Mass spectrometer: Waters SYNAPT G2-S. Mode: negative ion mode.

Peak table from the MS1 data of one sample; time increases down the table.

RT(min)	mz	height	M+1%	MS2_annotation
5.43	407.190	4.1e3	-
5.43	198.113	2.8e3	-
5.43	185.118	2.2e3	-
5.43	429.174	1.9e3	-
5.48	437.106	1.5e4	-
5.48	445.187	5.1e3	-
5.48	447.221	2.5e3	-
5.56	199.097	8.4e3	-	C10H15O4-
5.56	405.175	6.4e3	-
5.56	281.149	2.3e3	-
5.70	440.163	6.4e4	-
5.70	461.141	6.3e4	23
5.70	473.144	9.4e3	-
5.70	243.123	6.3e3	-
5.70	271.154	2.3e3	-
5.76	543.279	3.5e4	-
5.76	407.191	8.6e3	-
5.76	449.201	6.6e3	-
5.76	377.181	5.9e3	-
5.76	435.127	4.3e3	-
5.76	611.264	3.9e3	-
5.76	401.144	2.5e3	-
5.82	381.119	2.3e3	-
5.82	185.118	2.0e3	-
5.90	347.171	4.7e4	-
5.90	443.173	1.6e4	-
5.90	221.080	1.1e4	-
5.90	155.108	8.2e3	-
5.90	363.165	5.2e3	-
5.90	415.158	5.1e3	-
5.90	207.066	3.6e3	-
5.90	317.124	2.5e3	-
5.95	239.128	6.7e3	-
5.95	243.123	6.5e3	-
5.95	435.222	5.3e3	-
5.95	265.107	2.7e3	-
5.95	287.150	2.2e3	-
5.95	397.185	2.1e3	-
5.95	409.148	2.1e3	-
6.03	495.222	3.6e5	-
6.03	541.264	2.5e5	26
6.03	429.212	2.1e4	27
6.03	199.098	1.9e4	-
6.03	609.251	1.6e4	-
6.03	245.139	4.8e3	-
6.03	281.103	3.8e3	-
6.03	461.200	2.0e3	-
6.09	383.152	2.3e5	18	C19H27O6S-
6.09	445.207	3.4e4	26
6.09	345.155	6.5e3	-
6.09	427.196	6.1e3	-
6.09	189.056	4.6e3	-
6.09	271.155	4.4e3	-
6.09	443.191	2.8e3	-
6.09	346.169	2.5e3	-
6.09	427.159	2.3e3	-
6.09	429.195	2.0e3	-
6.09	401.180	2.0e3	-
6.09	241.108	2.0e3	-
6.09	449.142	1.9e3	-
6.17	411.201	7.3e4	20
6.17	503.190	3.0e4	-
6.17	431.227	2.3e4	26
6.17	439.159	2.3e4	22
6.17	509.236	8.2e3	-
6.17	479.188	6.6e3	-
6.17	407.191	6.2e3	-
6.17	381.136	3.1e3	-
6.17	507.147	2.8e3	-
6.17	445.169	2.7e3	-
6.17	471.221	2.7e3	-
6.17	499.214	2.6e3	-
6.17	435.127	2.5e3	-
6.17	320.152	2.1e3	-
6.17	425.143	2.0e3	-
6.17	461.143	2.0e3	-
6.23	539.247	2.7e5	26
6.23	431.190	2.7e4	24
6.23	201.113	2.0e4	-
6.23	360.147	8.1e3	30
6.23	537.231	8.1e3	-
6.23	227.071	8.1e3	-
6.23	223.095	5.4e3	-
6.23	377.180	5.1e3	-
6.23	363.164	5.0e3	-
6.23	387.201	4.4e3	-
6.23	299.093	4.4e3	-
6.23	403.159	4.3e3	19
6.23	497.237	4.0e3	-
6.23	608.237	3.8e3	-
6.23	358.131	3.7e3	-
6.23	577.224	3.2e3	-
6.23	455.152	2.9e3	-
6.23	453.173	2.3e3	-
6.23	261.075	2.1e3	-
6.29	509.273	3.5e4	-
6.29	389.180	2.3e4	22
6.29	527.283	9.4e3	-
6.29	425.180	7.8e3	-
6.29	447.221	6.7e3	25
